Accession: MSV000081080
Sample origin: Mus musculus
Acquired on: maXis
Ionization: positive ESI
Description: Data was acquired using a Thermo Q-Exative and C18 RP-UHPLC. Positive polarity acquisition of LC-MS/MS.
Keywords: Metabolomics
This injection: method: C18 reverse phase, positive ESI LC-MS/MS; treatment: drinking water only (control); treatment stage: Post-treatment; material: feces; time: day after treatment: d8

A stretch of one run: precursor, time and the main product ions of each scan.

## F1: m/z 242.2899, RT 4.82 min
x: [77.0432,93.0782,100.1162,101.1223,107.1035,110.9802,116.0384,119.0905,128.1492,129.1500,132.0396,142.1644,143.1674,145.0698,145.1057,148.1316,148.9915,160.1286,181.0620,184.2111,185.1362,185.2128,186.2256,187.2321,195.1223,210.1098,214.1709,242.2888]
i: [8,9,30,10,8,7,9,12,7,8,7,100,17,10,7,7,7,7,9,35,8,15,54,12,7,8,7,58]

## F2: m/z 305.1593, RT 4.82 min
x: [105.0745,107.0903,121.1037,133.1067,139.0102,150.0641,159.1207,161.1376,163.0773,167.0428,175.0327,178.1022,181.0966,185.0531,185.1382,187.1104,191.1128,196.1050,197.1157,206.1199,215.1246,224.1301,233.1369,235.1089,242.1399,243.1526,251.1023,269.1997]
i: [19,12,12,11,13,12,15,13,11,9,10,12,9,11,11,12,11,10,32,50,100,99,49,10,20,12,11,9]

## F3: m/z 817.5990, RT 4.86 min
x: [145.1059,147.1210,159.1220,161.1372,181.1273,193.1281,199.1537,207.1438,213.1695,247.1744,313.2231,319.2502,337.2599,338.2629,343.2686,355.2711,356.2739,357.2763,373.2820,374.2839,391.2916]
i: [2,2,7,3,2,2,2,3,3,2,3,2,11,2,3,100,22,3,55,14,2]

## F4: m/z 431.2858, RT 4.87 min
x: [79.0610,84.9668,91.0606,93.0761,95.0530,109.1061,134.0273,147.1230,149.1018,157.1082,159.1202,171.1214,189.1727,229.0810,241.1996,243.1030,247.0938,251.1625,257.0917,262.1495,297.1102,301.1540,309.1773,351.2027,355.2690,356.2775,429.2693,431.2852]
i: [5,4,6,7,5,6,6,7,6,5,8,6,5,6,6,5,5,4,4,4,6,4,6,4,5,5,14,100]

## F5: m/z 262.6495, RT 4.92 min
x: [91.0574,105.0722,119.0866,131.0856,143.0878,157.1027,159.1194,160.0647,164.0851,167.0736,173.0913,176.0783,181.0567,182.0980,183.1153,189.0446,191.1007,195.1051,196.1016,197.1355,199.0637,205.1075,214.1120,217.0734,223.1169,224.1248,232.1232,233.1270]
i: [18,23,30,24,22,22,24,17,18,21,37,21,22,20,18,22,23,27,26,19,31,49,82,21,100,26,84,17]

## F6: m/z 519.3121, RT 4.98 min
x: [197.1090,197.1320,215.1166,328.2024,447.2925,448.2950,449.2974,519.3126]
i: [2,2,3,2,74,16,3,100]

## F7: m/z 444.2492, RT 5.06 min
x: [94.0652,97.0676,107.0867,120.0829,121.0746,122.0623,122.0999,124.0782,131.0928,138.0928,139.0954,140.1075,147.1175,151.1142,152.0613,187.1465,207.1506,208.1579,233.0715,251.1763,259.1336,321.1670,323.2000,341.2042,383.1695,401.7964,442.2375,444.2465]
i: [16,10,20,11,9,19,15,12,9,100,18,24,12,9,14,12,39,17,9,52,11,9,9,9,13,10,9,26]

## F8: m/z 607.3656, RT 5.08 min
x: [84.0823,95.0859,120.0943,130.0850,167.1071,193.1182,201.0867,228.0188,243.2112,263.1588,285.1501,301.1564,353.2402,364.1797,391.0385,408.3618,413.2632,419.2151,429.2383,437.8269,446.2192,527.1915,535.3447,536.3464,568.5310,587.2636,605.3253,607.3644]
i: [3,3,3,2,2,3,4,3,2,2,2,3,4,3,3,2,8,2,2,2,3,2,33,12,3,3,3,100]

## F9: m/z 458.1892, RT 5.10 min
x: [100.0257,121.1039,156.1400,166.0912,168.1748,171.0908,248.1235,265.1559,269.2210,317.1794,318.1808,319.1819,331.1347,332.1362,333.1493,335.1420,335.1912,335.2381,336.1924,337.1899,343.1644,351.1846,352.1564,352.1810,353.1999,354.2053,358.1995,369.1884]
i: [2,3,5,2,4,3,2,3,5,36,13,4,4,2,3,3,100,6,17,6,2,2,3,3,54,5,3,3]

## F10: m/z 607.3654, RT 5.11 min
x: [130.0842,163.1529,236.1867,248.1423,273.1101,289.1542,323.1923,327.1892,413.2701,415.2201,448.1704,453.2647,469.2611,471.2859,472.2938,487.2704,488.2663,507.2596,535.3409,536.3488,537.3537,546.8951,549.3624,567.2279,568.2426,585.2375,605.3373,607.3667]
i: [5,5,4,3,4,4,3,5,9,5,4,4,5,4,4,10,7,4,21,9,4,4,6,4,4,7,4,100]

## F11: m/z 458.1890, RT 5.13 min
x: [93.0750,107.0868,131.0872,147.1207,156.1370,163.1149,168.1795,183.1156,195.1209,229.0798,233.1536,263.1167,317.1795,318.1854,333.1570,335.1893,335.2375,336.1922,339.2390,347.0568,352.7088,353.2004,355.2598,360.2265,369.1476,369.1873,371.2099,397.2326]
i: [6,10,4,5,5,4,4,4,4,4,4,4,31,12,8,100,7,23,4,4,4,55,4,4,4,4,6,7]

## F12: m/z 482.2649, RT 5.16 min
x: [86.0988,120.0827,126.1311,130.0710,132.0806,147.1186,158.0988,159.1021,160.0770,160.1136,166.0891,169.1366,176.1082,177.1126,188.1454,203.1178,245.1668,273.1598,279.1718,289.1935,290.1951,317.1799,318.1800,335.1902,336.1935,353.2010,354.2064,355.2033]
i: [4,6,5,4,5,4,26,4,10,4,3,7,50,5,17,8,13,4,4,31,9,34,9,100,21,36,9,3]

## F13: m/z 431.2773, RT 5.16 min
x: [73.8970,107.0894,116.0681,133.1012,135.1224,139.1158,143.0814,151.1729,163.0844,181.1357,187.1131,191.1538,199.1523,258.1140,286.1364,286.1970,293.2314,302.8854,316.6559,317.1832,319.2365,335.1923,348.1440,355.2609,356.2269,407.1620,429.2586,431.2733]
i: [12,10,10,20,12,13,11,10,10,10,12,11,12,11,12,10,10,10,11,14,11,13,11,17,10,13,100,53]

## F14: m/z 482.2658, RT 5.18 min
x: [86.0977,115.0585,120.0849,124.1127,126.1262,132.0838,158.0988,160.0786,160.1124,169.1378,176.1093,188.1446,245.1695,279.1718,289.1930,290.1922,317.1802,318.1829,335.1900,336.1930,337.1954,353.2006,354.2047,357.1971]
i: [2,2,4,3,2,2,9,3,4,4,18,10,6,4,15,3,36,6,100,25,3,52,8,3]

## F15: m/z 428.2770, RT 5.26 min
x: [105.0736,107.0901,133.1059,145.1050,147.1207,159.1209,161.1359,173.1371,185.1375,187.1523,199.1541,213.1691,227.1852,245.1592,247.1752,254.2092,259.1751,261.1910,273.1932,337.2570,355.2701,356.2730,357.2775,373.2803,393.2177,394.2193,411.2285,412.2311]
i: [5,8,8,9,10,11,6,5,8,5,9,10,9,8,9,6,6,5,5,5,100,30,5,6,15,5,27,11]

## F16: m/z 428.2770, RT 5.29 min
x: [95.0508,95.0894,105.0756,119.0895,120.0921,143.0898,145.1053,147.1211,159.1209,167.1126,173.1386,185.1423,199.1511,201.1698,206.1300,211.1546,213.1693,227.1488,245.1594,259.1712,273.1904,355.2705,356.2727,357.2780,373.2761,393.2121,411.2270,413.3113]
i: [9,9,11,10,9,9,13,22,22,8,9,11,13,13,10,15,19,10,14,9,8,100,22,10,10,21,28,8]

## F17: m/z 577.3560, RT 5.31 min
x: [116.0699,142.9416,169.1332,176.1085,289.1907,290.1943,317.1829,389.2492,505.3358,506.3386,507.3361,575.3315,577.3563]
i: [2,2,1,2,4,1,2,2,55,13,2,1,100]

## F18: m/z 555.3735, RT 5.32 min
x: [85.0714,103.0759,120.0802,131.0736,143.0790,161.1279,166.0835,175.1493,189.1650,199.1497,203.1763,225.1575,232.1468,243.1602,247.1735,277.0897,292.2090,301.2063,327.1378,357.2784,369.1922,397.3247,455.3127,456.3191,457.3117,465.2542,551.3107,553.3265]
i: [9,14,10,38,8,8,8,9,10,10,8,10,15,8,13,27,8,10,9,47,9,9,100,43,9,12,8,10]

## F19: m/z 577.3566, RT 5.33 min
x: [142.9391,289.1902,447.2926,505.3367,506.3383,507.3397,577.3571]
i: [2,1,1,43,12,2,100]

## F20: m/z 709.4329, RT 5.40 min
x: [120.0852,141.0694,145.0592,147.0749,163.1526,165.1290,175.0446,182.0327,182.1052,258.3052,337.1399,355.2606,389.1732,394.2170,413.2605,414.9722,417.2755,470.2602,512.4790,529.9973,537.2805,579.2120,637.4119,638.4076,639.4244,656.8782,707.4285,709.4343]
i: [3,3,3,3,4,3,3,3,3,4,4,4,4,4,4,4,3,3,4,4,3,3,14,5,3,3,4,100]

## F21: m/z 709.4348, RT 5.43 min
x: [111.0875,116.0714,223.1014,337.2095,357.2758,365.2085,385.1826,398.0711,413.2654,414.8511,454.7039,468.7616,475.8034,476.7405,497.0445,512.2365,551.2844,575.3580,579.4422,618.1985,637.4132,638.4135,639.4084,640.1377,670.7897,706.4968,707.4032,709.4343]
i: [4,4,4,5,5,4,6,4,4,4,4,4,4,4,4,4,5,4,4,4,9,4,5,4,4,4,6,100]

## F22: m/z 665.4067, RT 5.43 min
x: [93.0730,129.1064,152.1470,163.1375,213.1296,277.2159,278.2055,295.2222,315.2739,331.1750,375.1977,413.2722,428.7771,449.2689,472.2870,474.3346,490.0314,511.7911,513.7538,533.6423,540.8395,549.2258,549.3253,569.2408,586.1705,593.3904,633.8360,665.4102]
i: [5,7,5,5,6,5,6,8,5,5,7,6,5,7,5,5,5,6,5,7,7,5,7,7,5,17,6,100]

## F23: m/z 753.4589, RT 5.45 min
x: [86.1142,95.0744,109.1039,112.0555,120.0824,147.0848,184.1149,203.0969,236.0308,279.2298,280.2420,303.2729,341.2410,355.2597,376.6986,395.0114,416.9839,505.1036,510.2996,513.7498,540.9972,597.8471,624.1147,668.9946,675.9178,681.4408,751.4229,753.4615]
i: [7,5,8,5,10,5,8,5,5,7,5,5,5,7,5,5,5,5,5,5,5,5,5,6,5,11,6,100]

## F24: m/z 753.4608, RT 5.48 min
x: [86.0997,116.0359,125.1262,163.1123,169.0867,201.1284,211.1053,240.1781,248.1235,301.1512,313.1107,350.2191,355.0760,355.2650,357.2783,362.3084,367.8235,377.1580,435.7293,500.3123,507.3044,536.6136,544.2713,589.8155,619.2178,681.4442,704.7429,753.4575]
i: [11,11,11,20,12,12,13,11,11,12,10,14,10,18,14,11,10,15,10,14,10,10,11,10,12,13,12,100]

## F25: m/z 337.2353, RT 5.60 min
x: [86.0975,95.0890,105.0741,147.1208,149.0634,151.0822,159.1153,182.1134,183.1234,189.0348,192.0671,193.0381,209.9685,230.0041,230.9245,231.0333,232.2920,241.1307,254.1559,261.0828,285.1248,290.1821,293.1187,313.1173,317.1757,319.2003,335.1931,337.2346]
i: [7,10,8,7,7,7,7,7,7,8,7,7,7,7,7,7,9,7,7,9,8,8,8,7,8,7,8,100]

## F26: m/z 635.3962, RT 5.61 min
x: [211.1454,213.1229,243.1166,245.9485,246.0380,247.0386,254.2098,293.2141,317.1757,323.1840,337.2395,353.2000,353.8728,360.1656,360.2202,371.2060,389.2480,413.2621,429.4318,492.4590,505.3361,519.2973,563.3760,563.4525,564.3812,565.3848,566.3842,635.3970]
i: [1,2,2,1,7,2,1,1,1,1,1,5,1,1,2,2,2,2,1,2,1,1,30,2,8,3,1,100]

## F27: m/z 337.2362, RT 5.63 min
x: [95.0917,109.1028,119.0090,119.0911,135.1164,145.1071,153.0301,162.0575,171.0306,181.1505,195.0690,199.0658,217.0758,224.0941,229.1635,231.0929,233.2108,238.8885,247.1419,261.1052,295.1028,317.1812,320.2112,321.1674,324.2063,335.1930,335.2208,337.2346]
i: [3,4,4,4,4,4,4,4,4,4,5,4,5,4,3,6,4,4,4,5,6,4,4,4,4,9,5,100]

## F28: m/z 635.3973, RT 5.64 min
x: [246.0363,337.2304,353.2123,371.2063,371.2378,443.2565,505.3380,563.3763,563.4802,564.3799,565.3766,566.3756,635.3970]
i: [1,1,1,1,1,1,1,24,1,8,3,1,100]

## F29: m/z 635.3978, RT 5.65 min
x: [120.0899,246.0374,371.2462,505.3300,545.3569,563.3764,564.3797,565.3856,566.3797,635.3977]
i: [1,1,1,1,1,30,9,1,1,100]

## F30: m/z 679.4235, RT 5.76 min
x: [86.0977,109.0792,132.0964,157.1359,167.1178,187.0780,226.1618,231.0822,303.1661,303.1924,316.1930,339.1405,365.1371,418.8295,445.4059,480.4120,527.2520,545.7059,547.7512,561.0112,614.2027,621.3473,621.4114,622.4268,677.3616,677.4170,677.4550,679.4242]
i: [4,4,4,6,4,4,4,4,4,4,4,4,4,4,4,4,4,4,5,4,4,4,6,5,4,8,4,100]

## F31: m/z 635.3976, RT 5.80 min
x: [130.0503,139.1193,198.1176,295.0830,319.2225,320.1928,405.7435,408.2487,428.2265,430.0467,437.1863,444.3743,445.2181,454.0268,473.8725,512.4084,515.2856,517.3206,537.2866,537.4986,561.3559,563.3762,564.3799,569.7509,579.7543,620.3912,633.3793,635.3962]
i: [5,4,4,4,4,4,4,5,4,4,5,4,6,4,5,5,4,4,4,4,16,31,9,4,4,4,28,100]

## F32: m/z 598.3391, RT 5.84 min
x: [107.0889,130.0661,144.0429,146.0332,146.0600,159.1205,162.0572,163.0564,173.1335,190.0525,206.1238,208.0620,209.0631,245.1525,259.1692,338.1233,353.2019,355.2630,356.2697,369.1898,379.6601,405.3430,413.2637,415.1797,428.2716,437.1948,475.3272,498.2870]
i: [14,10,8,10,44,13,90,11,8,60,8,100,16,10,10,8,9,37,23,9,8,8,8,8,9,9,9,10]

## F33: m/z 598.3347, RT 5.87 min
x: [87.1021,95.0907,121.1030,146.0616,147.0642,162.0575,163.0666,175.0896,190.0524,199.1491,201.1671,208.0618,209.0606,227.1463,230.1461,245.1589,287.1595,355.2640,356.2650,381.8943,405.8753,416.9921,429.2433,445.4725,477.3080,498.7927,499.3123,581.3009]
i: [9,10,9,100,11,78,18,10,64,17,10,57,12,18,9,14,9,94,17,9,10,11,9,9,11,9,9,9]

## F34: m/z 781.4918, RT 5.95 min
x: [182.1592,184.0721,195.0821,210.0840,233.1566,238.0877,242.0240,293.0817,310.9967,351.1835,369.1515,369.1974,375.1840,385.1985,433.2514,527.8496,535.2239,551.3623,554.2649,568.8446,582.9799,597.2788,619.7374,709.4716,710.4861,765.4352,779.9210,781.4915]
i: [4,4,4,4,4,4,5,4,4,4,4,5,4,4,4,4,6,4,4,5,4,4,4,10,7,4,4,100]

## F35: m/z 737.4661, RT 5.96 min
x: [83.0720,107.0868,219.0729,254.1373,259.2011,262.1185,279.1414,331.1846,371.2322,373.1882,391.8493,418.1581,472.4623,491.5206,524.7393,557.2032,584.7475,596.2881,604.5300,660.7167,665.4387,666.4517,667.4581,668.9332,734.4336,735.3831,735.4263,737.4653]
i: [7,11,5,6,5,6,6,6,5,11,6,6,6,6,6,6,7,6,6,6,24,7,7,7,7,8,7,100]

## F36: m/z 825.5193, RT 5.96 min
x: [59.0865,130.1024,188.0770,199.2130,241.1187,247.1412,265.0426,352.2041,378.6536,421.4899,425.3637,435.2357,448.1409,496.2920,525.7917,539.4357,540.4103,548.7747,588.1703,589.4487,623.1121,628.3932,655.1841,677.7851,733.6849,753.4812,814.5258,825.5165]
i: [6,4,5,5,4,5,5,5,5,5,5,7,4,6,5,4,5,5,5,5,5,5,4,5,5,5,4,100]

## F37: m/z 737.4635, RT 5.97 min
x: [99.0577,101.0541,110.1091,120.0804,175.0605,201.1535,202.1331,209.1542,216.0964,248.2109,255.1490,351.1776,391.2588,415.3493,429.1807,450.4074,453.2385,467.2607,522.5325,568.2751,583.2672,595.2782,647.0773,665.4457,665.8562,703.7029,726.9313,737.4664]
i: [5,6,5,5,5,6,5,5,5,5,5,5,5,5,5,5,5,5,5,5,7,5,5,13,6,5,6,100]

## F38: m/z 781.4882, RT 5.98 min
x: [95.0859,120.0965,129.1087,147.1064,204.7843,216.1461,240.9240,241.2110,246.1544,249.2361,295.1542,355.3679,424.8223,445.2750,467.2607,494.3359,544.3543,564.7312,586.5895,601.6002,627.5358,641.7886,685.7571,709.4611,709.5527,710.4919,711.4709,781.4935]
i: [5,5,6,5,6,5,5,6,5,5,5,5,5,8,5,5,5,6,5,5,5,5,6,11,5,8,5,100]

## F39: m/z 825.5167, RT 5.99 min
x: [101.1121,131.0699,165.0985,201.1282,203.1263,252.1444,255.1172,283.1378,431.1721,436.0651,452.1684,456.7071,494.2475,516.8089,545.2452,550.7551,562.5508,567.4651,601.7562,653.6425,666.2410,668.3207,677.8776,690.0796,693.8027,702.7543,823.5329,825.5188]
i: [6,6,8,6,9,6,6,6,6,6,7,6,6,7,6,6,6,6,6,7,6,6,6,7,8,6,8,100]

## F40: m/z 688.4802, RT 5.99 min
x: [84.0805,129.1060,131.0768,175.1368,177.1684,222.1434,237.1683,261.1761,294.1612,351.1808,366.3491,373.1917,374.9795,382.9047,458.2165,464.7846,483.3042,494.0442,496.8097,508.2177,510.0612,512.2366,537.2534,557.2401,603.3373,607.0834,621.4218,667.2009]
i: [44,62,47,66,55,40,45,44,41,52,45,45,43,50,46,45,48,51,44,45,40,40,42,51,46,45,100,41]

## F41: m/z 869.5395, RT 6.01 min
x: [101.0721,110.0653,125.0993,134.0591,173.1352,293.1222,337.2022,357.2842,358.2743,386.1792,415.2843,475.2350,477.2892,484.6992,505.3534,529.3115,536.7788,561.3160,609.3630,632.9746,649.8411,665.1637,679.6124,750.3025,763.7906,798.2276,798.8848,869.5392]
i: [11,14,13,13,11,10,12,10,12,13,23,29,13,10,11,11,11,15,10,10,11,10,11,13,10,14,11,100]

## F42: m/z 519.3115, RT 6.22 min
x: [106.8565,125.0966,131.0730,172.0777,184.0745,193.1598,203.0217,225.1134,258.0980,306.6717,331.2388,335.1650,385.2074,411.2073,413.2308,420.2989,427.7408,431.2522,439.3552,449.2547,450.2663,467.2652,483.2477,483.3008,483.8049,502.3486,517.3890,519.3149]
i: [12,14,12,13,16,17,13,11,11,12,13,12,12,11,11,12,14,39,12,65,25,13,12,53,50,12,16,100]

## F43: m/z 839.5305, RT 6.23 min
x: [119.0879,189.1225,226.0868,240.1364,319.2612,351.2318,411.1307,417.2478,449.2609,450.8213,503.8401,510.2143,540.3303,541.5754,562.8105,573.2338,587.0329,598.6203,627.3520,629.7043,684.2020,695.6634,717.4599,734.6866,767.5067,768.5203,773.4518,839.5314]
i: [4,3,4,4,4,4,4,4,5,4,4,4,5,5,5,4,4,4,4,4,4,4,4,4,6,4,4,100]

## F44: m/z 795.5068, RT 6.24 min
x: [97.0696,116.0617,164.0886,168.1212,179.1239,213.1696,345.1483,347.0418,355.2144,375.1606,412.2075,413.2414,450.7409,495.3355,507.7833,538.8076,553.4084,580.3760,601.7662,616.2382,638.7255,669.4109,673.9861,719.8045,723.4935,724.4905,780.5065,795.5052]
i: [6,6,5,5,5,5,5,6,5,5,5,7,5,6,5,5,5,5,6,5,6,6,5,6,10,7,5,100]

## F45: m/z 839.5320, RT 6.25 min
x: [120.0894,132.0756,164.9453,217.1117,232.1347,291.2297,309.0854,368.1512,389.1735,455.2470,498.8058,507.2286,517.7676,528.8043,549.2820,561.2646,597.7692,609.2407,614.8325,640.4550,650.6830,665.8975,667.4066,671.3257,680.7794,684.7167,836.6011,839.5327]
i: [5,4,5,6,5,4,5,4,5,5,4,5,4,5,4,5,4,6,5,5,4,4,5,6,5,5,4,100]

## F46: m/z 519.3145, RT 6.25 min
x: [135.0807,140.9988,161.0622,173.1353,174.0888,184.0764,197.0890,232.9805,247.1817,253.9122,262.1280,293.2347,306.1670,321.1180,360.0641,385.1967,408.8483,422.8376,430.2523,431.2454,432.2531,435.2479,449.2555,450.2563,483.3015,483.4093,483.8047,519.3164]
i: [13,15,16,14,16,13,16,14,14,12,13,14,14,16,13,14,15,13,13,24,17,15,53,19,38,14,45,100]

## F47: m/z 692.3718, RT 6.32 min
x: [83.0539,97.0560,107.0910,132.0712,135.1225,147.9252,220.9365,231.0519,282.1423,352.2238,406.1680,417.6747,450.3110,454.5267,458.8069,479.2534,487.2550,495.3114,518.7837,553.1097,556.7906,575.4496,579.2963,607.8340,640.7123,644.7643,680.3964,692.3724]
i: [4,5,5,4,4,5,4,4,4,4,4,4,4,4,4,4,5,4,5,4,4,4,9,5,4,5,4,100]

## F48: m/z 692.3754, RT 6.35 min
x: [64.0106,111.9421,120.0848,138.0498,176.0802,236.1288,255.0891,273.1396,276.1771,294.2109,318.2110,319.2260,354.7767,355.1824,401.1716,405.8517,425.1303,431.0532,442.8293,466.1364,495.1459,575.7549,579.3018,582.3036,596.4584,622.1056,622.4031,692.3746]
i: [4,5,4,4,4,4,4,4,4,4,4,4,4,5,4,4,4,4,4,5,4,4,4,4,4,4,4,100]

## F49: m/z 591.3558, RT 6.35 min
x: [86.0977,88.1013,147.1163,188.1447,189.1440,220.7534,222.1298,223.1365,229.1546,230.1523,335.2125,335.3619,336.2172,336.9948,337.2211,363.2069,393.6736,395.8816,421.2698,433.8643,444.7935,445.0744,464.2027,476.2887,503.3365,588.0647,588.3616,589.3542]
i: [15,9,9,32,23,9,81,13,11,13,100,9,17,10,10,47,9,9,9,9,10,10,10,9,11,9,11,9]

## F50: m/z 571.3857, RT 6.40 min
x: [90.9811,101.0662,149.1413,151.1191,168.1781,169.1773,186.1365,202.1608,203.1667,250.1848,251.1828,272.0103,311.9088,315.2426,315.2961,316.2484,317.2502,343.2384,344.2375,360.8492,364.8784,387.8417,421.8409,449.8595,456.3149,458.2934,551.1941,555.3604]
i: [10,9,10,10,47,12,9,91,28,12,13,10,9,100,11,19,12,58,28,9,10,10,10,12,15,9,9,10]

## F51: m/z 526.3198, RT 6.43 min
x: [91.0569,103.0775,156.0610,159.1221,196.0996,201.0930,202.1332,259.1403,261.0992,280.9880,291.1857,322.8875,323.8884,342.6747,360.3623,375.7424,390.4574,397.8653,407.0898,428.2632,438.7807,461.7983,481.2920,489.2753,490.3093,490.8106,491.3023,526.3215]
i: [15,15,14,14,13,13,13,14,12,14,12,13,14,13,13,17,13,12,13,13,16,14,12,13,71,55,22,100]
